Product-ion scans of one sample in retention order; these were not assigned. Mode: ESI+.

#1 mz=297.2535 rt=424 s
'67.057': 8
'79.059': 8
'81.073': 25
'93.073': 11
'95.089': 35
'109.105': 24
'121.105': 9
'135.121': 9
'155.149': 11
'169.128': 46
'169.165': 31
'183.145': 100
'184.148': 15
'251.247': 15

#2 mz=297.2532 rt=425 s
'79.057': 7
'81.072': 20
'93.073': 14
'95.089': 35
'107.089': 11
'109.105': 19
'121.106': 11
'135.121': 18
'153.133': 26
'169.128': 7
'169.165': 38
'183.144': 100
'184.148': 13
'251.247': 15

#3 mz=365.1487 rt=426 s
'105.033': 5
'133.090': 8
'241.230': 5
'243.106': 5
'353.211': 7
'365.149': 100

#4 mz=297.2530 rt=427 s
'69.073': 15
'81.073': 24
'83.088': 31
'93.073': 40
'95.089': 45
'97.067': 16
'107.089': 37
'109.105': 32
'121.105': 24
'135.121': 50
'153.133': 100
'169.165': 30
'183.145': 93
'251.246': 24

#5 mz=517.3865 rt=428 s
'85.103': 1
'89.063': 3
'133.090': 3
'144.081': 1
'147.086': 1
'177.119': 1
'251.092': 1
'371.230': 1
'372.229': 1
'375.214': 1
'494.329': 1
'515.332': 2
'515.375': 1
'517.389': 100

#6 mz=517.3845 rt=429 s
'85.104': 1
'89.062': 4
'102.072': 1
'121.069': 1
'133.090': 4
'144.081': 1
'177.118': 3
'221.146': 1
'251.088': 1
'275.119': 1
'371.223': 1
'494.336': 1
'515.340': 3
'517.389': 100

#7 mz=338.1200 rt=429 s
'181.046': 22
'183.081': 19
'207.061': 48
'215.028': 23
'251.088': 42
'277.108': 39
'321.226': 35
'338.121': 100

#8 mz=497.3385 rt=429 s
'89.063': 7
'133.090': 10
'144.083': 3
'155.019': 2
'177.119': 4
'241.226': 8
'242.226': 2
'251.087': 2
'339.235': 2
'472.318': 2
'494.328': 23
'494.831': 19
'495.327': 9
'497.338': 100

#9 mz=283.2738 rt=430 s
'69.073': 42
'79.057': 45
'81.073': 53
'83.088': 68
'93.073': 76
'95.089': 94
'97.068': 61
'97.104': 64
'107.089': 90
'109.105': 47
'121.105': 88
'135.122': 100
'149.138': 79
'163.154': 39

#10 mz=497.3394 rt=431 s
'71.089': 2
'85.104': 2
'89.063': 8
'133.091': 10
'144.082': 3
'166.096': 2
'177.117': 4
'241.227': 6
'277.107': 2
'472.316': 2
'494.330': 27
'494.831': 20
'495.332': 6
'497.338': 100

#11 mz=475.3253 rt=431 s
'85.104': 2
'89.062': 5
'133.092': 8
'177.119': 3
'251.091': 4
'277.108': 2
'450.307': 3
'450.801': 2
'472.315': 35
'472.817': 28
'473.361': 100
'475.325': 86

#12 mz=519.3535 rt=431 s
'85.102': 2
'89.062': 8
'104.111': 2
'133.090': 9
'144.080': 2
'177.117': 5
'184.079': 6
'221.146': 1
'277.107': 2
'516.343': 20
'516.844': 16
'517.390': 55
'517.851': 2
'519.352': 100

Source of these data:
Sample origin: Homo sapiens
Acquired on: maXis
Preparation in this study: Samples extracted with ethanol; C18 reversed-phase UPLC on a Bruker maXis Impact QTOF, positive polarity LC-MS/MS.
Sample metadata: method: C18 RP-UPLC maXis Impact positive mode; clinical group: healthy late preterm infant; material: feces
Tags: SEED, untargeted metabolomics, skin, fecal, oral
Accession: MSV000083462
